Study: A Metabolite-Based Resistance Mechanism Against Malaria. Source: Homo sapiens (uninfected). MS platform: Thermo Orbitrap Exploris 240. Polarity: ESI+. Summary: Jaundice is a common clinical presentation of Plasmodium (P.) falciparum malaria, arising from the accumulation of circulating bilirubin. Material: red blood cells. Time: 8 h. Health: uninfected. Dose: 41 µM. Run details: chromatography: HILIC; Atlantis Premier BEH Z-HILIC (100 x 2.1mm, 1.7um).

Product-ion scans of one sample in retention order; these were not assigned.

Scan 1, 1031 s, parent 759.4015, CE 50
Peak m/z	INTENSITY
759.2507	100
807.7451	75
870.3505	76
875.4372	69
891.9732	79
1695.1538	71
2667.3040	82

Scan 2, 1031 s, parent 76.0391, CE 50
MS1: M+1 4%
Peak m/z	INTENSITY
54.1064	40
58.0647	45
59.5366	46
76.0393	100

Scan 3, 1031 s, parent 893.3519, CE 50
Peak m/z	INTENSITY
431.6949	62
654.3605	100
767.4374	90

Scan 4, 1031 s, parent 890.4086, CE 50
Peak m/z	INTENSITY
484.2869	44
654.3643	100
655.3740	44
767.4443	96

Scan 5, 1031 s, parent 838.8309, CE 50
Peak m/z	INTENSITY
106.8956	48
110.0715	100
168.1709	53
171.1921	52
197.0816	57
640.3845	52
641.1763	60
656.7751	60
656.9368	55
764.2883	53

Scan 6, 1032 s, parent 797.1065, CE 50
Peak m/z	INTENSITY
767.4484	100

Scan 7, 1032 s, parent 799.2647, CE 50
Peak m/z	INTENSITY
418.2299	49
796.8953	100

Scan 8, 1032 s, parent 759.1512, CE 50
Peak m/z	INTENSITY
655.4863	100

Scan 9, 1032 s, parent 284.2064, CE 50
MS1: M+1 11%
Peak m/z	INTENSITY
67.3848	80
102.1441	82
144.9306	93
154.1260	93
214.3307	90
225.8130	100

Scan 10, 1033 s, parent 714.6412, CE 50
Peak m/z	INTENSITY
400.6930	86
401.8570	77
431.4359	88
444.4061	88
496.4837	87
560.0549	83
566.5356	90
595.2693	99
605.0654	84
609.4990	91
626.8626	87
629.5075	100
702.5193	87

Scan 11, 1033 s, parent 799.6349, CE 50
Peak m/z	INTENSITY
467.1910	100
749.6130	81

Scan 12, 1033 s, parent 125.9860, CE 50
Peak m/z	INTENSITY
41.0300	31
80.0495	43
84.9598	35
108.0444	100

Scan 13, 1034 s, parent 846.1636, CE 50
Peak m/z	INTENSITY
3469.8210	100
5950.7192	96

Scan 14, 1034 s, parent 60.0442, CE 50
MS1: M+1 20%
Peak m/z	INTENSITY
42.0336	2
43.0178	34
60.0443	100

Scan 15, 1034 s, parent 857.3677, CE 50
Peak m/z	INTENSITY
465.8324	90
799.9237	100

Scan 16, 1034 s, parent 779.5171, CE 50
Peak m/z	INTENSITY
563.3265	65
725.9230	100

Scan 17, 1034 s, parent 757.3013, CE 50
Peak m/z	INTENSITY
499.0717	100
570.4718	100
607.7487	99

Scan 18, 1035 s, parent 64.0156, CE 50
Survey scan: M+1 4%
Peak m/z	INTENSITY
53.4103	100

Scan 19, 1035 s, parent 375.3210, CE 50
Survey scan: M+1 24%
Peak m/z	INTENSITY
50.9972	85
61.3080	100
92.9571	97
258.3025	87

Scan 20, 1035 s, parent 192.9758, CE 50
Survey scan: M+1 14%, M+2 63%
Peak m/z	INTENSITY
98.4286	65
107.9598	100
192.9751	78

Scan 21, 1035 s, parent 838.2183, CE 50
Peak m/z	INTENSITY
110.0715	100
211.8589	74
255.8186	71
425.8158	71

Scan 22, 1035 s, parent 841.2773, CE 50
Peak m/z	INTENSITY
654.3575	92
696.3574	51
750.4376	47
767.4411	100
772.9150	47
806.4299	46
820.4896	49

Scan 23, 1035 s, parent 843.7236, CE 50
Peak m/z	INTENSITY
709.5150	92
768.4376	100

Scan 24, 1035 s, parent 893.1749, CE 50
Peak m/z	INTENSITY
453.2117	55
472.3703	50
697.7407	61
767.4453	100
814.4296	73
866.4986	58

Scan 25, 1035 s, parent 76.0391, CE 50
Peak m/z	INTENSITY
49.8283	42
61.0412	52
76.0392	100

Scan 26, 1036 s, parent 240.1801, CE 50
Peak m/z	INTENSITY
110.2578	88
152.5393	100

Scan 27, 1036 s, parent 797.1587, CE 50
Peak m/z	INTENSITY
510.3632	72
654.3721	100

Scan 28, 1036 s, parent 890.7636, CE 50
Peak m/z	INTENSITY
553.3007	64
654.3572	100
756.7148	52
767.4411	68
772.4285	52

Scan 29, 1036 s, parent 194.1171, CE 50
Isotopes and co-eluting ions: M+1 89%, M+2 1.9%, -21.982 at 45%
Peak m/z	INTENSITY
58.0652	31
107.0493	18
135.0440	100
194.1172	54

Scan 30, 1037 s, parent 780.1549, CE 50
Peak m/z	INTENSITY
409.0357	81
427.0373	77
431.5128	73
435.5256	79
444.4292	78
514.8381	75
548.8173	93
569.1168	80
579.5433	69
603.2012	73
647.8050	82
700.2768	100
719.3509	77
765.9046	85

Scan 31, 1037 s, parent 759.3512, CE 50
Peak m/z	INTENSITY
554.3054	87
654.3499	100

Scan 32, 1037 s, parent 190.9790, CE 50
Peak m/z	INTENSITY
49.7236	35
64.5263	35
79.6244	32
99.0194	35
105.9631	100
138.6046	42
143.1234	33
153.6821	36

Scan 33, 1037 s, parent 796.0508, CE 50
Peak m/z	INTENSITY
110.0717	100
339.1976	76
394.3049	85
742.3997	69
757.6300	75

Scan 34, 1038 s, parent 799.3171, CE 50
Peak m/z	INTENSITY
654.3569	100

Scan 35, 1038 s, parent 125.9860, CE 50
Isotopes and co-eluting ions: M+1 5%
Peak m/z	INTENSITY
43.8740	38
52.5636	47
59.4861	38
71.4036	42
77.5148	43
80.0495	44
84.9601	63
108.0442	100
110.7327	44

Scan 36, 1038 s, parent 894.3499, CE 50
Peak m/z	INTENSITY
110.0710	100
120.0809	23
129.1027	33
686.7206	6

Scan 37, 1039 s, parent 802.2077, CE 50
Peak m/z	INTENSITY
433.0655	83
449.1898	69
453.5781	84
482.8805	76
491.1978	66
501.4441	63
504.7127	77
507.1526	67
538.4896	71
611.9526	100
635.4354	93
679.3658	72
695.0446	77
713.2002	100
721.2357	89
732.6268	77
785.8948	87

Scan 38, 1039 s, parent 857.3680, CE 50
Peak m/z	INTENSITY
661.4069	60
725.9368	100

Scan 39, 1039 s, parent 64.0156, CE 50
Peak m/z	INTENSITY
41.9445	91
42.6183	92
42.9280	81
43.2201	84
43.7849	77
43.9626	72
44.4120	78
44.7735	89
44.9829	72
45.1363	79
45.1419	79
46.1334	97
48.6455	80
48.8113	83
48.9750	100
49.0100	85
49.7494	79
49.7589	80
52.0379	74
53.3178	81
53.4597	87
54.0343	87
54.6503	91
54.9493	77
62.1237	79

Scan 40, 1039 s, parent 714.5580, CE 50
Peak m/z	INTENSITY
455.9850	80
499.6469	80
515.1666	85
525.1924	90
654.4180	100
657.2466	73
661.3961	98
